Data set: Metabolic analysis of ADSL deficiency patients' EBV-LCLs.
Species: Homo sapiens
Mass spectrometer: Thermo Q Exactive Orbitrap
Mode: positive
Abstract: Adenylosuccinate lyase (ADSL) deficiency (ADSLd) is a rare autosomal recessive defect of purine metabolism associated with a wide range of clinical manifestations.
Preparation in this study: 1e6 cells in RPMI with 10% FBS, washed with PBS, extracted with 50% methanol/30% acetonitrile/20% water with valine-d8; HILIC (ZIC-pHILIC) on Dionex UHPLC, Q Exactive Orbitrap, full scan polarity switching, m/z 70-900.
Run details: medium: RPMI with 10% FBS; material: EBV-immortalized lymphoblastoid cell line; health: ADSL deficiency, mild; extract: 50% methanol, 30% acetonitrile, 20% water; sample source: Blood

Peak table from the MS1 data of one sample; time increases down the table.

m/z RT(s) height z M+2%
145.097 156 2.5e5 - -
212.128 156 2.5e5 - -
184.133 156 2.4e5 - -
449.056 156 2.4e5 - -
225.123 156 2.3e5 - -
149.071 156 2.2e5 - -
110.071 156 2.2e5 - -
244.118 156 2.2e5 - -
216.123 156 2.1e5 - -
264.144 156 1.9e5 - -
184.097 156 1.9e5 - -
218.102 156 1.7e5 - -
153.066 156 1.6e5 - -
208.097 156 1.6e5 - -
224.128 156 1.5e5 - -
258.170 156 1.4e5 - -
201.123 156 1.3e5 - -
211.144 156 1.3e5 - -
159.113 156 9.7e4 - -
263.096 157 7.9e5 - -
95.060 157 5.9e5 - -
156.102 157 4.6e5 - -
326.378 157 4.2e5 - -
206.140 157 3.3e5 - -
140.082 157 3.2e5 - -
162.112 157 3.1e5 - -
113.071 157 2.5e5 - -
259.129 157 2.3e5 - -
112.076 157 1.6e5 - -
219.134 157 1.6e5 - -
256.154 157 1.2e5 - -
304.212 157 9.1e4 - -
126.066 158 5.6e5 - -
174.112 158 3.4e5 - -
400.378 158 2.5e5 - -
250.093 158 1.8e5 - -
221.138 160 1.2e5 - -
103.087 160 1.1e5 - -
312.362 161 2.3e5 - -
212.084 161 1.4e5 - -
194.129 161 8.7e4 - -
99.055 162 3.8e5 - -
176.092 163 3.0e5 - -
205.143 163 2.7e5 - -
134.060 163 2.5e5 - -
147.984 163 1.9e5 - -
105.954 163 1.3e5 - -
537.166 163 1.2e5 - -
172.169 163 8.4e4 - -
98.984 165 3.1e5 - -
332.331 165 2.3e5 - -
344.034 165 1.9e5 - -
430.389 165 1.4e5 - -
115.050 165 1.1e5 - -
252.109 165 1.1e5 - -
177.054 165 9.7e4 - -
128.071 166 3.0e5 - -
244.154 166 2.6e5 - -
372.347 166 1.8e5 - -
250.988 166 1.3e5 - -
180.159 166 1.0e5 - -
224.185 166 1.0e5 - -
117.091 166 9.1e4 - -
190.957 166 8.8e4 - -
149.100 166 8.7e4 - -
181.122 166 8.4e4 - -
284.331 167 3.5e5 - -
274.910 167 1.6e5 - -
111.044 167 1.2e5 - -
529.356 167 9.8e4 - -
226.068 168 1.3e5 - -
266.138 168 1.2e5 - -
264.082 170 9.8e4 - -
333.189 170 8.7e4 - -
89.107 171 8.1e4 - -
164.092 172 6.6e5 - -
132.065 172 4.9e5 - -
212.063 172 8.9e4 - -
453.187 172 8.5e4 - -
130.123 172 7.8e4 - -
90.055 173 1.9e5 - -
176.038 173 1.7e5 - -
245.113 173 1.4e5 - -
360.047 173 1.2e5 - -
358.050 173 1.2e5 - -
240.101 173 1.1e5 - -
296.150 173 9.5e4 - -
570.456 173 8.2e4 - -
348.028 173 8.0e4 - -
89.060 173 7.8e4 - -
304.300 175 7.1e5 1 -
233.152 175 3.5e5 - -
370.367 175 1.1e5 - -
283.103 175 8.8e4 - -
157.170 176 5.1e5 - -
402.357 176 1.7e5 - -
85.027 176 1.5e5 - -
196.097 176 1.2e5 - -
285.334 176 9.1e4 - -
227.102 176 8.7e4 - -
